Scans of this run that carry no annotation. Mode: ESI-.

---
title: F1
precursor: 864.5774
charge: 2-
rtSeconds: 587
m_z: [168.7420,269.2468,283.2430,319.3075,327.2337,341.3965,435.0224,436.0264,650.0501,651.0590,804.5596,807.6505]
height: [17,100,40,18,92,20,22,30,19,19,55,18]

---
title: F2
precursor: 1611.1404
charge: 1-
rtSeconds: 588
m_z: [168.0424,207.2626,224.0695,255.2329,256.2351,259.2433,279.2329,280.2351,281.2484,282.2531,296.4128,302.1883,303.2324,304.2376,329.2523,742.5431,743.5453,792.5496,793.5572,1047.5483,1578.1078]
height: [7,4,6,46,6,5,100,22,41,7,4,8,53,17,7,11,9,7,9,5,5]

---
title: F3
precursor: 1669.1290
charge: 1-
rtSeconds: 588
m_z: [152.9950,218.5511,223.0010,241.0116,259.0233,259.2427,283.2643,284.2675,297.0376,303.2334,304.2357,309.2808,311.0843,315.0505,381.3250,419.2567,581.3081,885.5495,886.5551,887.5535,911.5649,959.4597]
height: [22,7,15,55,6,6,100,11,9,47,6,4,3,3,3,14,15,76,17,8,9,3]

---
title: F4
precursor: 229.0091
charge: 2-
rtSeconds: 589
m_z: [229.0091,230.0124]
height: [100,2]

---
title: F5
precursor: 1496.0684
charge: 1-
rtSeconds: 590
m_z: [140.0107,196.0379,255.2329,259.2442,303.2328,452.2792,738.5084]
height: [7,5,68,9,100,7,14]

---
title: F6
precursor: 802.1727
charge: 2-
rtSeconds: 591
m_z: [141.6897,168.0423,255.2329,279.2330,480.3101,742.5402]
height: [2,3,37,100,3,17]

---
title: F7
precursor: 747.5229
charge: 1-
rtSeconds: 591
m_z: [60.9956,78.9579,96.9681,151.1259,152.9947,168.0416,171.0045,255.2330,281.2487,283.2644,419.2541,437.2694,529.4188,668.1603,687.5460,747.5118]
height: [5,25,4,3,33,3,3,39,100,45,3,3,2,2,3,3]

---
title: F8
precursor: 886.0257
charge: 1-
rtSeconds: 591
m_z: [78.9581,96.9684,152.9943,153.8239,174.0223,223.0009,241.0116,257.0431,259.2401,283.2646,303.2333,349.3665,419.2595,639.1588]
height: [70,28,31,11,13,25,87,12,14,100,63,12,13,13]

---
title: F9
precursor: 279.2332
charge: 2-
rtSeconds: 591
m_z: [59.0127,60.6951,217.5177,261.2215,279.2331]
height: [1,1,1,1,100]

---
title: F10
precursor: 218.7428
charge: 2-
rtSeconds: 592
m_z: [60.6481,72.2614,94.8530,132.9905,134.1676,146.9828,170.9872,178.9924,198.9819,199.0000]
height: [27,26,25,39,31,27,30,60,100,44]

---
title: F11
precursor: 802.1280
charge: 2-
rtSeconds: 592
m_z: [156.8604,168.0420,224.0690,255.2332,279.2329,301.7191,302.1851,408.8442,480.3072,510.1180,598.0290,712.0092,742.5383]
height: [3,4,3,33,100,3,8,3,4,2,2,3,16]

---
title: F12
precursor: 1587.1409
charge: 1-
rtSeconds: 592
m_z: [168.0423,255.2326,256.2367,279.2330,280.2366,281.2487,282.2522,302.1870,710.3719,742.5430,743.5468,768.5550,769.5548]
height: [3,18,3,100,19,23,3,3,2,6,6,6,6]

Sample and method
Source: Mus musculus
Acquired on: Thermo Q Exactive HF-X Orbitrap
Sample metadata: extract: water/methanol/MTBE liquid-liquid partition; method: reversed phase C18 lipidomics, positive/negative switching; strain: C57BL/6J; material: liver; genotype: wild type; chromatography: Reversed phase; Acquity BEH C18 (100 x 2.1mm, 1.7um)
Dataset: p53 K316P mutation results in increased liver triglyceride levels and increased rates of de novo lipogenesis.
